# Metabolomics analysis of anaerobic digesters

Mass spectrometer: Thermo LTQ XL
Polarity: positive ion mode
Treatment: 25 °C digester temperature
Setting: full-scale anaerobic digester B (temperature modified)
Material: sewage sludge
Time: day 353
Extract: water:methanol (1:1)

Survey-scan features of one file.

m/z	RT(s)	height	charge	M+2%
288.117	799	2.3e4	-	-
243.287	799	1.0e4	-	-
123.091	799	2.9e5	-	-
118.086	799	1.8e4	-	-
284.084	799	1.4e4	-	-
325.072	800	4.1e4	-	-
286.120	801	3.6e4	-	-
96.922	801	2.5e4	-	-
146.093	801	2.2e4	-	-
151.096	801	1.5e4	-	-
164.122	801	1.3e4	-	-
98.918	801	1.2e4	-	-
345.170	801	9.3e3	-	-
193.141	801	8.1e3	-	-
123.091	802	2.6e5	-	-
140.001	802	1.4e5	-	-
118.086	802	2.6e4	-	-
458.347	802	1.2e4	-	-
82.970	802	7.2e3	-	-
60.045	803	9.3e3	-	-
112.896	804	1.2e4	-	-
98.974	805	2.0e4	-	-
143.994	805	8.5e3	-	-
384.082	806	4.2e4	-	-
286.123	806	2.5e4	-	-
200.028	806	1.7e4	-	-
164.079	806	1.6e4	-	-
286.129	806	9.6e3	-	-
192.052	806	8.5e3	-	-
158.996	807	3.8e5	-	-
131.117	807	8.3e4	-	-
240.015	807	1.9e4	-	-
81.520	807	1.8e4	-	-
305.087	807	1.6e4	-	-
200.014	807	1.4e4	-	-
286.099	807	1.1e4	-	-
147.095	807	8.9e3	-	-
140.004	807	8.4e3	-	-
280.953	807	8.3e3	-	-
180.978	807	3.4e5	-	-
88.075	807	1.2e5	-	-
240.999	807	9.8e4	-	-
338.967	807	9.3e4	-	-
200.018	807	2.8e4	-	-
496.956	807	1.2e4	-	-
326.068	808	3.1e4	-	-
301.984	808	7.9e3	-	-
98.975	809	3.1e4	-	-
200.031	809	1.5e4	-	-
218.996	809	1.2e4	-	-
200.015	809	1.1e4	-	-
278.955	810	7.0e4	-	-
325.072	810	3.8e4	-	-
200.018	810	2.5e4	-	-
360.958	810	1.2e4	-	-
206.059	810	1.2e4	-	-
158.996	811	3.7e5	-	-
237.979	811	2.7e4	-	-
146.099	811	1.3e4	-	-
164.140	811	1.3e4	-	-
98.975	812	3.7e4	-	-
294.929	812	2.4e4	-	-
320.094	812	1.2e4	-	-
166.116	812	1.1e4	-	-
339.971	812	1.0e4	-	-
269.100	812	8.6e3	-	-
164.127	812	8.6e3	-	-
217.104	814	9.0e3	-	-
305.157	815	7.1e3	-	-
164.106	815	4.1e4	-	-
286.101	815	9.0e3	-	-
165.109	816	2.9e5	-	-
222.005	816	8.0e4	-	-
150.094	816	1.7e4	-	-
139.989	816	8.7e3	-	-
325.073	817	4.3e4	-	-
213.934	817	1.5e4	-	-
262.042	817	1.1e4	-	-
181.981	817	9.7e3	-	-
139.989	817	9.5e3	-	-
83.060	817	8.3e3	-	-
324.061	818	9.9e3	-	-
165.109	819	3.2e5	-	-
105.042	819	4.3e4	-	-
118.086	819	2.8e4	-	-
414.321	819	1.7e4	-	-
420.970	819	1.5e4	-	-
288.118	819	1.4e4	-	-
139.992	819	1.2e4	-	-
200.027	820	3.4e4	-	-
124.086	820	1.3e4	-	-
197.960	820	9.6e3	-	-
168.122	820	9.2e3	-	-
64.015	821	2.0e4	-	-
199.001	821	1.7e4	-	-
436.944	821	1.2e4	-	-
177.007	821	1.0e4	-	-
120.966	822	1.9e5	-	-
200.028	823	2.8e4	-	-
158.983	823	1.6e4	-	-
164.106	823	7.8e4	-	-
268.098	823	3.7e4	1	-
268.103	823	2.2e4	-	-
164.171	823	1.9e4	-	-
185.021	823	1.2e4	-	-
197.955	823	1.1e4	-	-
194.687	823	1.1e4	-	-
464.306	823	9.5e3	-	-
218.974	823	7.4e3	-	-
301.983	823	7.2e3	-	-
146.093	824	2.8e4	-	-
98.975	824	2.5e4	-	-
138.938	824	1.9e4	-	-
242.003	824	8.7e3	-	-
82.970	824	7.8e3	-	-
207.159	824	7.7e3	-	-
123.091	825	3.5e5	-	-
77.071	826	1.9e4	-	-
256.952	826	1.1e4	-	-
104.992	827	1.1e5	-	-
171.149	827	5.6e4	-	-
309.099	827	2.8e4	-	-
157.974	827	1.2e4	-	-
289.112	827	9.3e3	-	-
164.121	828	1.5e4	-	-
98.975	829	1.8e4	-	-
200.042	829	1.3e4	-	-
164.095	829	9.2e3	-	-
88.075	830	1.2e5	-	-
163.132	830	8.8e3	-	-
261.131	830	8.2e3	-	-
206.059	830	7.7e3	-	-
98.975	831	2.6e4	-	-
158.986	831	1.1e4	-	-
201.020	831	8.9e3	-	-
288.117	832	1.5e4	-	-
158.987	832	1.1e4	-	-
391.224	832	7.4e3	-	-
302.305	832	8.6e3	-	-
105.042	833	3.6e4	-	-
306.264	833	8.4e3	-	-
479.276	834	2.2e4	-	-
242.087	834	2.2e4	-	-
260.197	834	1.4e4	-	-
286.100	834	9.6e3	-	-
375.250	834	8.6e3	-	-
164.079	835	1.6e4	-	-
114.091	836	1.9e4	-	-
309.095	836	1.8e4	-	-
166.114	836	1.8e4	-	-
262.042	836	8.4e3	-	-
320.094	836	7.9e3	-	-
200.018	837	2.3e4	-	-
96.921	837	2.1e4	-	-
200.042	837	1.1e4	-	-
82.970	837	7.6e3	-	-
199.001	838	2.2e4	-	-
158.984	838	1.7e4	-	-
458.346	838	1.3e4	-	-
406.203	838	9.2e3	-	-
217.104	838	8.3e3	-	-
166.106	839	2.1e5	1	-
164.103	839	4.7e4	-	-
164.119	839	1.7e4	-	-
200.996	839	1.4e4	-	-
82.026	839	1.4e4	-	-
436.945	839	1.0e4	-	-
199.180	839	8.5e3	-	-
158.996	840	3.6e5	1	-
98.975	840	3.8e4	-	-
164.080	840	2.1e4	-	-
307.488	840	1.0e4	-	-
101.071	840	4.8e4	-	-
200.019	840	3.1e4	-	-
146.094	840	2.7e4	-	-
286.121	840	2.2e4	-	-
277.477	840	1.3e4	-	-
143.994	840	1.2e4	-	-
192.544	840	7.8e3	-	-
130.159	841	1.6e5	-	-
257.967	841	1.0e4	-	-
202.969	842	7.4e3	-	-
213.934	842	7.1e3	-	-
136.940	843	9.6e4	-	-
81.987	843	4.4e4	-	-
200.015	843	1.3e4	-	-
212.087	843	1.2e4	-	-
192.052	843	1.1e4	-	-
267.172	843	1.1e4	-	-
496.956	843	9.9e3	-	-
218.974	843	9.1e3	-	-
200.009	843	8.9e3	-	-
325.073	844	3.1e4	-	-
105.042	844	3.0e4	-	-
146.093	844	2.3e4	-	-
200.032	845	1.2e4	-	-
320.094	845	1.1e4	-	-
289.113	845	1.0e4	-	-
256.951	845	1.0e4	-	-
159.015	845	9.3e3	-	-
165.109	846	3.4e5	-	-
391.284	846	1.4e4	-	-
222.151	846	7.7e3	-	-
114.091	848	1.7e4	-	-
286.108	848	1.9e4	-	-
139.989	848	1.1e4	-	-
181.981	848	9.1e3	-	-
164.114	849	6.1e4	-	-
60.057	849	9.7e3	-	-
123.091	850	3.2e5	-	-
146.093	850	1.5e4	-	-
217.104	850	1.0e4	-	-
274.274	850	9.2e3	-	-
82.026	851	1.3e4	-	-
305.087	851	1.0e4	-	-
223.010	852	1.0e4	-	-
90.525	852	9.7e3	-	-
192.544	852	9.4e3	-	-
123.091	853	3.8e5	-	-
61.047	853	1.2e4	-	-
193.143	853	1.1e4	-	-
320.523	853	8.0e3	-	-
370.295	854	1.4e4	-	-
201.020	854	9.7e3	-	-
207.159	854	8.9e3	-	-
69.044	855	8.3e3	-	-
165.109	856	2.9e5	-	-
325.073	856	2.9e4	-	-
286.120	856	1.7e4	-	-
320.978	856	1.2e4	-	-
139.992	856	1.0e4	-	-
122.964	856	7.6e3	-	-
164.113	856	9.2e4	-	-
288.117	856	1.3e4	-	-
268.103	857	1.3e4	-	-
256.954	857	7.8e3	-	-
100.112	857	7.7e3	-	-
104.107	858	1.5e4	-	-
200.031	858	1.2e4	-	-
166.116	858	8.7e3	-	-
77.071	859	1.9e4	-	-
114.892	859	7.3e3	-	-
163.132	860	9.7e3	-	-
324.061	860	8.7e3	-	-
146.093	861	3.0e4	-	-
159.999	861	1.0e4	-	-
155.154	863	7.7e3	-	-
268.097	864	3.0e4	-	-
375.250	864	1.3e4	-	-
164.113	864	8.5e4	-	-
98.975	864	3.9e4	-	-
282.013	864	2.5e4	-	-
118.086	864	2.1e4	-	-
301.008	864	1.8e4	-	-
302.305	864	9.3e3	-	-
218.943	864	8.5e3	-	-
175.118	865	2.0e4	-	-
164.120	865	1.7e4	-	-
164.098	865	1.1e4	-	-
168.122	865	1.1e4	-	-
259.060	866	9.1e3	-	-
165.965	866	7.9e3	-	-
202.056	867	2.0e4	-	-
212.086	867	8.0e3	-	-
165.050	868	4.1e4	-	-
200.019	868	2.7e4	-	-
326.067	868	1.8e4	-	-
201.072	868	1.3e4	-	-
464.306	868	1.0e4	-	-
83.060	868	9.7e3	-	-
142.034	868	9.5e3	-	-
184.045	869	9.2e4	1	-
192.052	869	9.6e3	-	-
193.142	870	9.7e3	-	-
287.116	871	1.1e5	-	-
183.061	871	4.5e4	-	-
463.304	871	1.8e4	-	-
217.104	871	1.2e4	-	-
186.043	872	1.3e4	-	-
193.143	872	1.1e4	-	-
131.162	872	8.6e3	-	-
256.939	872	2.1e4	-	-
322.990	872	1.0e4	-	-
262.981	873	2.4e4	-	-
164.095	873	1.0e4	-	-
267.172	873	9.1e3	-	-
325.072	874	2.5e4	-	-
455.349	874	8.4e3	-	-
131.117	876	9.1e3	-	-
98.975	878	6.0e4	-	-
200.011	878	1.9e4	-	-
114.091	878	1.8e4	-	-
212.087	878	1.0e4	-	-
200.027	879	5.3e4	-	-
183.047	879	3.8e4	-	-
355.945	879	9.6e3	-	-
158.012	880	3.0e5	-	-
260.044	880	1.7e5	1	-
316.001	880	6.6e4	-	-
178.125	880	3.9e4	-	-
104.992	880	3.2e4	-	-
198.950	880	1.8e4	-	-
301.984	880	1.6e4	-	-
222.026	880	1.5e4	-	-
143.994	880	1.5e4	-	-
228.494	880	1.5e4	-	-
192.544	880	1.3e4	-	-
207.159	880	1.1e4	-	-
415.958	880	8.6e3	-	-
228.001	880	8.3e3	-	-
200.018	880	5.6e4	-	-
81.520	880	2.6e4	-	-
320.979	880	1.8e4	-	-
102.033	880	1.3e4	-	-
239.106	880	1.1e4	-	-
309.098	880	9.8e3	-	-
77.004	881	7.5e3	-	-
318.990	881	7.3e3	-	-
199.039	882	3.8e5	-	-
180.978	882	2.2e5	-	-
218.996	882	4.3e4	-	-
199.941	882	1.2e4	-	-
330.897	882	7.7e3	-	-
158.012	883	3.6e5	1	-
165.109	883	3.2e5	-	-
356.472	883	2.3e4	-	-
512.930	883	1.4e4	-	-
139.988	883	1.4e4	-	-
259.060	883	1.4e4	-	-
64.016	883	1.3e4	-	-
218.974	883	9.1e3	-	-
268.103	884	1.3e4	-	-
164.107	885	8.3e4	-	-
59.060	885	2.8e4	-	-
277.477	885	2.0e4	-	-
305.087	885	1.3e4	-	-
309.098	885	1.2e4	-	-
290.513	885	1.1e4	-	-
202.027	886	2.3e4	-	-
223.010	886	1.3e4	-	-
217.105	886	1.1e4	-	-
474.974	887	3.1e4	-	-
140.000	887	2.8e4	-	-
90.525	887	2.0e4	-	-
102.034	887	1.4e4	-	-
104.107	887	1.4e4	-	-
414.953	888	7.5e4	-	-
204.016	888	7.4e4	-	-
377.007	888	5.2e4	-	-
220.021	888	4.3e4	-	-
268.098	888	3.1e4	-	-
262.042	888	2.1e4	-	-
201.020	888	1.9e4	-	-
185.021	888	1.7e4	-	-
496.956	888	1.6e4	-	-
139.990	888	1.5e4	-	-
256.946	888	1.5e4	-	-
219.022	888	1.3e4	-	-
455.347	888	1.1e4	-	-
139.991	888	1.1e4	-	-
158.000	888	1.0e4	-	-
480.281	888	9.8e3	-	-
420.280	888	9.5e3	-	-
310.092	888	8.9e3	-	-
307.488	888	3.0e4	-	-
320.523	888	1.5e4	-	-
192.052	888	1.3e4	-	-
107.031	888	1.1e4	-	-
256.956	888	1.0e4	-	-
303.067	889	1.3e4	-	-
502.373	889	1.1e4	-	-
86.517	889	1.0e4	-	-
207.488	889	8.5e3	-	-
261.130	889	7.9e3	-	-
316.985	890	3.7e5	-	-
165.109	890	2.9e5	-	-
201.026	890	2.8e5	-	-
287.117	890	9.4e4	-	-
354.941	890	8.8e4	1	-
241.049	890	5.8e4	-	-
217.049	890	5.4e4	-	-
98.975	890	4.8e4	-	-
158.985	890	2.9e4	-	-
202.019	890	2.3e4	-	-
572.941	890	1.7e4	-	-
260.957	890	1.4e4	-	-
199.982	890	1.3e4	-	-
168.123	890	1.1e4	-	-
256.964	891	2.4e5	1	-
200.017	891	5.1e4	-	-
200.041	891	2.5e4	-	-
164.123	891	1.7e4	-	-
146.099	891	1.4e4	-	-
436.944	891	1.2e4	-	-
297.991	892	3.7e5	-	-
118.086	892	2.0e4	-	-
199.180	892	8.9e3	-	-
98.975	893	4.2e4	-	-
358.012	893	3.3e4	-	-
496.956	893	1.3e4	-	-
